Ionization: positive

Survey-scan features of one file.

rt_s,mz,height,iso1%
42,146.163,2.4e2,13
43,214.915,1.9e2,-
43,128.019,1.6e2,-
43,110.001,7.6e2,-
43,198.936,4.6e2,22
43,223.985,4.1e2,-
43,200.967,3.0e2,-
43,111.009,2.7e2,-
43,182.960,2.6e2,-
43,125.985,2.6e2,7
43,224.988,1.7e2,-
43,426.890,1.6e2,-
43,225.985,1.6e2,-
44,112.006,2.5e2,-
45,114.100,3.4e2,-
45,131.126,3.3e2,-
46,320.860,7.7e2,-
46,336.839,4.1e2,-
47,716.603,7.6e2,-
47,632.640,7.2e2,-
47,800.566,5.3e2,-
47,718.601,5.1e2,-
47,464.720,4.7e2,-
47,296.801,3.7e2,-
47,382.757,3.1e2,-
47,1052.454,2.6e2,-
47,550.683,2.5e2,-
47,1136.411,2.5e2,-
47,466.719,2.2e2,-
47,1048.475,1.8e2,-
47,616.667,1.6e2,-
48,290.840,3.7e3,-
48,206.876,1.9e3,-
48,542.721,1.9e3,9
48,458.761,1.5e3,-
48,292.842,1.4e3,-
48,122.920,1.2e3,-
48,208.883,7.2e2,-
48,460.760,6.7e2,-
48,794.605,4.0e2,-
48,626.683,3.9e2,-
48,710.643,3.7e2,-
48,796.608,3.1e2,-
48,962.526,3.0e2,-
48,712.645,2.9e2,-
48,880.567,2.9e2,-
48,124.922,2.9e2,-
48,374.803,2.8e2,-
48,546.720,2.8e2,-
48,964.528,2.7e2,-
48,526.749,2.1e2,-
48,291.848,2.0e2,-
48,294.841,1.6e2,-
48,702.629,1.6e2,-
48,274.870,1.6e2,-
48,442.791,1.5e2,-
48,618.660,2.0e2,-
49,181.958,8.0e2,-
49,112.894,4.5e2,-
49,448.736,3.8e2,-
49,114.892,2.6e2,-
49,251.026,1.0e3,-
49,208.970,7.8e2,-
49,210.970,1.5e2,-
50,323.934,5.5e2,-
50,213.071,3.5e2,-
50,175.114,6.6e2,-
50,139.913,4.4e2,-
50,147.073,4.0e2,-
51,104.099,6.8e2,-
52,148.058,3.1e2,-
53,455.107,3.5e2,21
55,263.011,4.7e2,-
55,381.068,1.8e3,-
55,458.177,1.1e3,-
55,608.172,8.3e2,-
55,116.382,5.4e2,-
55,531.062,4.9e2,-
55,117.069,3.9e2,-
55,796.073,2.2e2,34
56,280.079,1.3e3,-
56,298.090,6.4e2,-
56,620.228,2.8e2,-
56,344.075,1.3e3,18
56,182.026,9.9e2,-
56,461.989,6.1e2,-
56,298.092,5.5e2,-
56,136.041,5.1e2,-
56,118.031,4.6e2,-
56,318.037,4.0e2,12
56,767.110,3.1e2,-
56,741.066,2.7e2,-
56,804.105,2.3e2,-
56,664.112,1.8e2,31
56,424.031,1.8e2,-
56,463.987,1.6e2,-
56,1041.155,1.6e2,-
57,543.121,4.6e2,-
57,383.063,3.4e2,-
57,384.036,2.3e2,-
57,664.105,2.0e2,28
57,499.946,3.6e2,21
57,453.956,3.1e2,-
58,104.104,2.1e2,-
77,344.075,7.0e2,15
77,382.032,4.1e2,-
77,477.950,2.7e2,18
77,899.977,2.4e2,55
77,396.985,2.1e2,-
77,731.113,1.8e2,39
78,118.030,2.2e2,7
78,182.027,4.4e2,16
78,118.084,1.8e2,-
79,130.082,3.1e2,-
88,309.090,5.9e2,-
88,310.084,3.3e2,19
89,308.070,2.0e3,-
89,179.045,4.2e2,11
89,233.054,1.8e2,13
91,664.108,1.6e2,28
91,482.098,2.2e2,21
100,326.961,1.7e2,15
101,211.961,1.9e2,-
110,332.127,4.5e2,21
113,613.151,2.2e2,33
114,307.073,4.3e2,34
114,484.104,1.7e2,16
118,132.098,2.8e2,-
120,121.061,2.3e2,-
122,164.071,4.2e2,9
122,148.051,2.4e2,-
122,147.341,1.7e2,-
123,116.067,2.6e2,8
123,149.044,1.7e2,-
123,132.099,2.6e2,-
131,180.085,1.8e2,-
139,538.117,1.3e3,25
145,209.041,1.7e2,-
146,210.070,6.3e2,-
146,164.067,2.4e2,-
152,461.957,2.9e2,24
152,380.993,2.5e2,34
152,431.996,2.0e2,-
152,735.117,1.5e2,31
153,310.071,7.8e2,13
153,328.081,4.6e2,16
153,166.033,3.6e2,-
153,118.030,3.1e2,-
153,148.023,2.4e2,-
153,240.045,1.9e2,-
154,166.080,5.7e2,14
154,120.077,4.6e2,-
158,158.079,1.6e2,12
159,369.993,1.8e2,-
165,125.020,2.0e2,8
174,192.139,1.9e2,-
176,158.959,1.7e2,-
188,392.142,2.4e2,-
194,188.066,4.1e2,17
194,205.094,2.1e2,-
200,548.029,1.6e2,-
201,252.100,1.7e3,-
201,862.216,1.3e3,42
201,415.159,5.5e2,-
201,253.109,3.1e2,-
201,494.111,2.7e2,-
201,254.103,2.7e2,-
201,381.133,2.6e2,23
201,907.263,2.2e2,-
201,942.172,1.9e2,-
201,184.112,1.8e2,-
201,207.050,1.5e3,-
201,369.102,1.4e3,21
201,817.163,6.4e2,38
201,202.120,5.7e2,19
201,498.159,5.0e2,29
201,208.061,3.1e2,-
201,416.152,3.1e2,-
201,737.202,1.8e2,-
201,209.054,1.6e2,-
202,130.061,5.2e2,16
202,502.980,2.8e2,23
202,422.017,2.0e2,34
214,279.129,2.2e2,-
217,277.160,2.9e2,-
224,773.206,4.7e2,35
224,741.215,1.4e3,35
224,595.159,3.5e2,30
224,433.106,2.9e2,19
230,225.069,1.1e3,-
230,664.100,3.4e2,-
230,635.148,3.1e2,-
230,441.039,2.6e2,23
230,790.267,2.4e2,38
230,827.158,2.2e2,39
230,607.132,2.0e2,62
230,387.119,1.9e2,25
230,208.068,3.4e2,-
230,665.107,3.1e2,33
230,440.034,3.0e2,-
